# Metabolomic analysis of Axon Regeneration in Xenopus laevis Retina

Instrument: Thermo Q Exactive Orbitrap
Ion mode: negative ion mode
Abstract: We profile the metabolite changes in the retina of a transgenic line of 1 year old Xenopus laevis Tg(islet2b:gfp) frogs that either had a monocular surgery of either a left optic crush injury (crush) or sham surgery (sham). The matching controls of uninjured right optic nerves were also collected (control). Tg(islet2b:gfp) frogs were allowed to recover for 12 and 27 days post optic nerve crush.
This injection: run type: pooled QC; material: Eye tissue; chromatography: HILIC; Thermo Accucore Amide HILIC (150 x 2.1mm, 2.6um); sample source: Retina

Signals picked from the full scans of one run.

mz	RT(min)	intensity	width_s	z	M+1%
118.013	2.91	9.7e3	4	-	-
130.956	2.91	5.6e3	7	-	-
180.813	2.91	5.5e3	10	-	-
203.844	2.91	4.8e3	7	-	-
273.827	2.91	4.4e3	9	-	-
82.971	2.93	7.2e4	15	-	-
68.994	2.93	4.6e4	9	-	-
262.976	2.93	1.0e4	40	-	-
162.902	2.93	7.5e3	9	-	-
288.088	2.93	7.1e3	7	-	-
518.075	2.93	5.1e3	14	-	-
144.991	2.94	3.8e4	13	-	-
112.982	2.94	1.5e4	16	-	-
197.802	2.94	1.1e4	9	-	-
294.982	2.96	1.6e4	53	-	-
222.080	2.96	1.2e4	9	-	-
177.844	2.96	4.8e3	9	-	-
148.007	2.98	7.6e4	9	-	-
155.873	2.98	7.2e4	9	-	-
135.030	2.98	7.1e4	4	-	-
244.985	2.98	7.0e4	54	-	-
391.189	2.98	6.1e4	8	-	-
255.822	2.98	5.0e4	8	-	-
345.184	2.98	4.8e4	10	1	14
257.819	2.98	4.8e4	8	-	-
136.861	2.98	4.5e4	9	-	-
328.128	2.98	4.5e4	9	1	17
151.025	2.98	4.4e4	4	-	-
186.001	2.98	4.3e4	10	-	-
260.141	2.98	3.5e4	9	-	-
232.109	2.98	3.3e4	8	1	9
123.901	2.98	3.3e4	4	-	-
157.872	2.98	2.9e4	5	-	-
246.125	2.98	2.9e4	9	1	16
158.846	2.98	2.6e4	9	-	-
231.932	2.98	2.4e4	7	-	-
298.097	2.98	1.9e4	8	-	-
160.843	2.98	1.9e4	9	1	16
259.817	2.98	1.7e4	8	-	-
228.994	2.98	1.5e4	15	-	-
352.073	2.98	1.5e4	34	-	-
105.959	2.98	1.4e4	10	-	-
284.081	2.98	1.4e4	8	-	-
287.078	2.98	1.4e4	9	-	-
125.899	2.98	1.3e4	8	-	-
223.798	2.98	1.2e4	4	-	-
157.870	2.98	1.2e4	9	-	-
235.926	2.98	1.2e4	9	-	-
153.991	2.98	1.2e4	9	-	-
270.065	2.98	1.2e4	10	-	-
321.103	2.98	1.1e4	9	-	-
225.796	2.98	1.1e4	4	1	21
159.869	2.98	1.1e4	10	-	-
236.096	2.98	1.1e4	14	-	-
114.016	2.98	1.0e4	9	-	-
182.988	2.98	9.7e3	9	-	-
219.091	2.98	9.7e3	9	-	-
125.898	2.98	9.5e3	8	-	-
155.970	2.98	9.4e3	12	-	-
318.087	2.98	9.3e3	10	-	-
110.999	2.98	8.7e3	14	-	-
264.136	2.98	8.1e3	15	-	-
245.947	2.98	7.8e3	6	-	-
300.032	2.98	6.7e3	7	-	-
433.236	2.98	6.5e3	10	-	-
257.047	2.98	6.2e3	10	-	-
115.003	2.98	5.8e3	9	-	-
142.896	2.98	5.7e3	8	-	-
287.152	2.98	5.5e3	14	-	-
179.840	2.98	5.0e3	10	-	-
126.904	2.98	5.0e3	12	-	-
185.022	2.98	4.8e3	9	-	-
305.964	2.98	4.4e3	9	-	-
238.093	2.98	4.3e3	8	-	-
178.977	3.01	3.5e4	9	-	-
173.084	3.07	7.8e4	4	-	-
164.835	3.07	7.0e4	4	-	-
148.007	3.07	6.8e4	4	-	-
193.815	3.07	6.4e4	4	-	-
151.025	3.07	6.2e4	4	-	-
155.873	3.07	6.1e4	4	-	-
189.858	3.07	5.5e4	4	-	-
68.994	3.07	4.6e4	6	-	-
391.189	3.07	4.4e4	4	-	-
123.901	3.07	4.0e4	4	-	-
136.861	3.07	3.5e4	4	-	-
135.030	3.07	3.4e4	4	-	-
205.839	3.07	3.3e4	4	-	-
180.899	3.07	2.7e4	4	-	-
232.109	3.07	2.6e4	4	-	-
381.161	3.07	2.6e4	4	-	-
156.056	3.07	2.5e4	4	-	-
221.800	3.07	2.4e4	5	-	-
178.815	3.07	2.4e4	5	-	-
260.141	3.07	2.3e4	4	-	-
157.872	3.07	2.2e4	4	-	-
246.125	3.07	2.2e4	4	-	-
223.798	3.07	2.2e4	5	-	-
170.870	3.07	2.2e4	4	-	-
300.097	3.07	2.1e4	4	-	-
231.932	3.07	2.1e4	5	-	-
257.819	3.07	1.9e4	4	-	-
138.859	3.07	1.8e4	4	-	-
146.938	3.07	1.8e4	4	-	-
314.113	3.07	1.7e4	4	-	-
180.972	3.07	1.7e4	4	-	-
189.931	3.07	1.6e4	4	-	-
125.899	3.07	1.5e4	5	-	-
248.961	3.07	1.5e4	4	-	-
158.846	3.07	1.4e4	4	-	-
225.796	3.07	1.3e4	5	-	-
172.867	3.07	1.3e4	4	-	-
157.870	3.07	1.1e4	5	-	-
125.898	3.07	1.1e4	3	-	-
182.896	3.07	1.1e4	5	-	-
209.833	3.07	9.8e3	5	-	-
129.975	3.07	8.1e3	5	-	-
181.036	3.07	8.0e3	3	-	-
259.816	3.07	7.8e3	5	-	-
180.812	3.07	6.3e3	3	-	-
234.988	3.07	5.8e3	4	-	-
115.003	3.07	4.6e3	3	-	-
162.839	3.08	3.4e4	9	-	-
160.841	3.15	8.0e4	4	-	-
91.002	3.15	7.6e4	5	1	3
107.993	3.15	4.4e4	5	-	-
128.959	3.15	2.9e4	4	-	-
187.860	3.15	2.8e4	4	-	-
164.835	3.15	2.5e4	4	-	-
180.972	3.15	1.3e4	4	-	-
91.005	3.15	1.0e4	7	-	-
82.971	3.17	7.4e4	12	-	-
105.018	3.17	2.8e4	6	-	-
138.859	3.17	9.0e3	3	-	-
148.007	3.19	8.0e4	6	-	-
91.004	3.19	4.4e4	4	1	5
174.094	3.19	3.7e4	6	-	-
135.030	3.19	3.6e4	8	-	-
123.901	3.19	3.5e4	8	-	-
186.001	3.19	3.1e4	4	-	-
139.001	3.19	3.0e4	6	-	-
135.970	3.19	2.4e4	4	-	-
248.961	3.19	2.4e4	4	-	-
146.938	3.19	2.0e4	8	-	-
300.097	3.19	2.0e4	7	-	-
91.005	3.19	1.9e4	4	1	11
234.988	3.19	1.8e4	8	-	-
316.948	3.19	1.3e4	4	-	-
245.947	3.19	1.1e4	4	-	-
158.846	3.19	1.0e4	8	-	-
264.935	3.19	8.8e3	6	-	-
110.999	3.19	7.0e3	9	-	-
91.011	3.19	6.5e3	6	-	-
135.004	3.19	6.1e3	5	-	-
135.075	3.19	5.8e3	7	-	-
118.930	3.19	5.1e3	24	-	-
162.042	3.19	4.7e3	13	-	-
164.101	3.19	4.6e3	4	-	-
339.233	3.19	4.3e3	4	-	-
136.909	3.22	5.2e3	7	-	-
265.019	3.24	5.1e3	15	-	-
193.815	3.26	7.2e4	8	-	-
197.031	3.26	1.1e4	13	-	-
185.022	3.26	6.4e3	4	-	-
172.109	3.26	6.2e3	19	-	-
187.003	3.26	5.8e3	13	-	-
82.971	3.33	7.3e4	9	-	-
105.018	3.33	3.2e4	8	-	-
172.064	3.33	1.5e4	7	-	-
90.993	3.33	1.1e4	6	-	-
172.026	3.33	8.7e3	22	-	-
91.026	3.33	8.7e3	6	-	-
110.999	3.33	8.1e3	5	-	-
172.108	3.33	7.6e3	5	-	-
91.012	3.33	6.4e3	5	-	-
172.067	3.33	5.9e3	10	-	-
172.070	3.33	5.8e3	10	-	-
172.099	3.33	5.7e3	5	-	-
122.975	3.33	4.8e3	20	-	-
75.007	3.33	4.7e3	10	-	-
145.050	3.33	4.2e3	13	-	-
105.959	3.34	7.9e3	5	-	-
138.005	3.34	7.4e3	16	-	-
186.001	3.36	5.0e4	5	-	-
180.899	3.36	4.7e4	5	1	13
180.972	3.36	4.0e4	10	-	-
172.867	3.36	3.0e4	16	-	-
248.961	3.36	2.2e4	4	-	-
118.013	3.36	2.1e4	5	-	-
166.832	3.36	1.1e4	6	-	-
126.880	3.36	1.0e4	8	-	-
273.827	3.36	9.3e3	15	-	-
238.858	3.36	7.2e3	13	-	-
196.947	3.36	6.9e3	15	-	-
207.918	3.36	5.9e3	17	-	-
789.515	3.36	5.5e3	7	-	-
163.985	3.36	5.4e3	14	-	-
87.721	3.36	5.4e3	12	-	-
789.482	3.36	5.3e3	20	-	-
302.029	3.36	5.0e3	28	-	-
